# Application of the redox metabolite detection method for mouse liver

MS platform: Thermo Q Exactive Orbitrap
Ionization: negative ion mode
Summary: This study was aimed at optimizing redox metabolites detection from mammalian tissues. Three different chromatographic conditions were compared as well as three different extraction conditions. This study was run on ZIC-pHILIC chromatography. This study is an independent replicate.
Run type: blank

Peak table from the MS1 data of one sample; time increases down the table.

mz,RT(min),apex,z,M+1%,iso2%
255.901,15.56,1.6e4,-,-,-
327.181,15.56,1.5e4,-,-,-
280.236,15.56,1.2e4,-,-,-
459.328,15.56,1.2e4,-,-,-
208.954,15.59,1.5e4,-,-,-
166.015,15.59,1.3e4,-,-,-
285.879,15.59,1.2e4,-,-,-
94.030,15.61,2.1e4,-,-,-
223.077,15.61,1.9e4,-,-,-
225.025,15.61,1.5e4,-,-,-
96.988,15.61,1.5e4,-,-,-
235.134,15.61,1.3e4,-,-,-
313.079,15.61,1.3e4,-,-,-
378.858,15.61,1.2e4,-,-,-
125.097,15.64,2.3e4,-,-,-
169.098,15.64,2.2e4,-,-,-
143.035,15.64,2.0e4,-,-,-
97.030,15.64,1.6e4,-,-,-
173.118,15.64,1.6e4,-,-,-
253.145,15.64,1.1e4,-,-,-
262.153,15.66,1.4e4,-,-,-
382.866,15.66,1.3e4,-,-,-
353.201,15.66,1.2e4,-,-,-
116.035,15.69,2.0e4,-,-,-
96.960,15.69,1.8e4,-,-,-
225.186,15.69,1.6e4,-,-,-
149.061,15.69,1.6e4,-,-,-
221.155,15.69,1.6e4,-,-,-
233.191,15.69,1.4e4,-,-,-
116.072,15.69,1.3e4,-,-,-
183.139,15.69,1.2e4,-,-,-
125.024,15.71,2.4e4,-,-,-
247.912,15.71,1.6e4,-,-,-
266.151,15.71,1.6e4,-,-,-
197.119,15.71,1.2e4,-,-,-
83.014,15.71,1.2e4,-,-,-
235.905,15.74,2.1e4,-,-,-
137.967,15.74,1.9e4,-,-,-
388.855,15.74,1.8e4,-,-,-
308.883,15.74,1.6e4,-,-,-
322.863,15.74,1.5e4,-,-,-
163.040,15.74,1.2e4,-,-,-
178.934,15.74,1.2e4,-,-,-
134.986,15.76,2.0e4,-,-,-
155.947,15.76,1.2e4,-,-,-
440.861,15.76,1.1e4,-,-,-
141.056,15.79,2.1e4,-,-,-
105.056,15.79,1.8e4,-,-,-
140.035,15.79,1.7e4,-,-,-
150.938,15.79,1.5e4,-,-,-
248.928,15.81,1.5e4,-,-,-
252.944,15.81,1.4e4,-,-,-
336.899,15.81,1.2e4,-,-,-
280.207,15.81,1.1e4,-,-,-
276.932,15.84,2.0e4,-,-,-
368.871,15.84,1.5e4,-,-,-
179.056,15.84,1.4e4,-,-,-
167.038,15.86,2.3e4,-,-,-
236.174,15.86,1.4e4,-,-,-
224.166,15.86,1.2e4,-,-,-
416.854,15.86,1.1e4,-,-,-
141.056,15.89,2.0e4,-,-,-
170.082,15.89,1.7e4,-,-,-
269.212,15.89,1.6e4,-,-,-
74.025,15.89,1.5e4,-,-,-
94.030,15.89,1.4e4,-,-,-
160.062,15.89,1.2e4,-,-,-
255.919,15.89,1.2e4,-,-,-
199.134,15.91,1.6e4,-,-,-
123.045,15.91,1.5e4,-,-,-
126.020,15.91,1.3e4,-,-,-
187.061,15.94,1.5e4,-,-,-
197.082,15.94,1.4e4,-,-,-
201.077,15.94,1.3e4,-,-,-
262.153,15.94,1.2e4,-,-,-
212.075,15.96,1.8e4,-,-,-
225.150,15.96,1.6e4,-,-,-
140.035,15.96,1.5e4,-,-,-
139.015,15.96,1.5e4,-,-,-
247.170,15.96,1.4e4,-,-,-
130.051,15.96,1.4e4,-,-,-
138.988,15.96,1.2e4,-,-,-
173.118,15.99,1.5e4,-,-,-
103.999,15.99,1.5e4,-,-,-
391.909,15.99,1.5e4,-,-,-
162.020,15.99,1.4e4,-,-,-
163.077,15.99,1.3e4,-,-,-
215.093,15.99,1.3e4,-,-,-
292.192,15.99,1.2e4,-,-,-
257.925,15.99,1.1e4,-,-,-
153.092,16.01,2.2e4,-,-,-
168.013,16.01,1.5e4,-,-,-
196.011,16.01,1.2e4,-,-,-
297.244,16.01,1.2e4,-,-,-
199.098,16.04,2.4e4,-,-,-
145.087,16.04,2.3e4,-,-,-
292.891,16.04,2.1e4,-,-,-
163.040,16.04,1.3e4,-,-,-
316.883,16.04,1.2e4,-,-,-
164.035,16.04,1.2e4,-,-,-
464.992,16.04,1.1e4,-,-,-
112.040,16.06,2.4e4,-,-,-
166.023,16.06,2.2e4,-,-,-
130.087,16.06,1.4e4,-,-,-
166.044,16.06,1.4e4,-,-,-
206.047,16.06,1.2e4,-,-,-
265.164,16.09,1.8e4,-,-,-
247.912,16.09,1.7e4,-,-,-
113.036,16.09,1.7e4,-,-,-
179.056,16.09,1.4e4,-,-,-
166.066,16.09,1.3e4,-,-,-
152.989,16.09,1.2e4,-,-,-
240.059,16.09,1.2e4,-,-,-
116.072,16.11,1.4e4,-,-,-
249.171,16.11,1.4e4,-,-,-
255.901,16.13,1.3e4,-,-,-
200.958,16.16,2.0e4,-,-,-
172.917,16.16,2.0e4,-,-,-
107.934,16.16,1.7e4,-,-,-
164.955,16.16,1.6e4,-,-,-
225.186,16.16,1.4e4,-,-,-
227.129,16.16,1.4e4,-,-,-
331.000,16.16,1.2e4,-,-,-
166.051,16.16,1.2e4,-,-,-
108.022,16.16,1.2e4,-,-,-
298.157,16.16,1.2e4,-,-,-
235.134,16.16,1.1e4,-,-,-
260.929,16.18,1.7e4,-,-,-
123.056,16.19,1.9e4,-,-,-
163.077,16.19,1.4e4,-,-,-
257.925,16.19,1.3e4,-,-,-
95.025,16.19,1.1e4,-,-,-
157.051,16.21,2.2e4,-,-,-
164.940,16.21,1.8e4,-,-,-
197.958,16.21,1.7e4,-,-,-
119.050,16.21,1.6e4,-,-,-
408.900,16.21,1.6e4,-,-,-
123.045,16.21,1.5e4,-,-,-
163.040,16.21,1.3e4,-,-,-
96.988,16.21,1.1e4,-,-,-
96.985,16.24,2.1e4,-,-,-
233.924,16.24,1.7e4,-,-,-
282.911,16.24,1.6e4,-,-,-
212.075,16.24,1.2e4,-,-,-
181.087,16.24,1.2e4,-,-,-
199.134,16.26,1.9e4,-,-,-
112.999,16.26,1.8e4,-,-,-
187.061,16.26,1.6e4,-,-,-
236.105,16.26,1.5e4,-,-,-
436.828,16.26,1.5e4,-,-,-
260.929,16.26,1.5e4,-,-,-
145.087,16.26,1.5e4,-,-,-
97.030,16.26,1.3e4,-,-,-
262.153,16.26,1.3e4,-,-,-
291.160,16.26,1.2e4,-,-,-
372.067,16.26,1.2e4,-,-,-
312.902,16.29,2.3e4,-,-,-
235.905,16.29,2.2e4,-,-,-
336.899,16.29,1.6e4,-,-,-
410.825,16.29,1.5e4,-,-,-
94.030,16.29,1.3e4,-,-,-
254.221,16.29,1.2e4,-,-,-
173.118,16.31,2.1e4,-,-,-
108.046,16.31,2.0e4,-,-,-
179.056,16.31,1.8e4,-,-,-
130.051,16.31,1.6e4,-,-,-
166.066,16.31,1.5e4,-,-,-
368.871,16.31,1.5e4,-,-,-
103.999,16.31,1.4e4,-,-,-
224.028,16.31,1.1e4,-,-,-
126.020,16.34,2.1e4,-,-,-
225.150,16.34,1.7e4,-,-,-
221.155,16.34,1.6e4,-,-,-
158.976,16.34,1.6e4,-,-,-
310.902,16.34,1.5e4,-,-,-
118.942,16.34,1.2e4,-,-,-
149.061,16.37,1.5e4,-,-,-
139.015,16.37,1.3e4,-,-,-
127.051,16.37,1.3e4,-,-,-
280.237,16.37,1.3e4,-,-,-
254.926,16.37,1.3e4,-,-,-
291.895,16.37,1.2e4,-,-,-
309.174,16.39,2.2e4,-,-,-
221.182,16.39,2.1e4,-,-,-
137.967,16.39,1.9e4,-,-,-
464.992,16.39,1.1e4,-,-,-
410.837,16.42,2.3e4,-,-,-
125.025,16.42,1.8e4,-,-,-
139.077,16.42,1.7e4,-,-,-
249.171,16.42,1.6e4,-,-,-
235.954,16.44,2.3e4,-,-,-
125.097,16.44,2.0e4,-,-,-
94.030,16.44,1.7e4,-,-,-
238.128,16.44,1.3e4,-,-,-
256.916,16.44,1.2e4,-,-,-
125.061,16.47,2.0e4,-,-,-
165.997,16.47,1.7e4,-,-,-
166.015,16.47,1.5e4,-,-,-
130.096,16.47,1.4e4,-,-,-
431.030,16.47,1.1e4,-,-,-
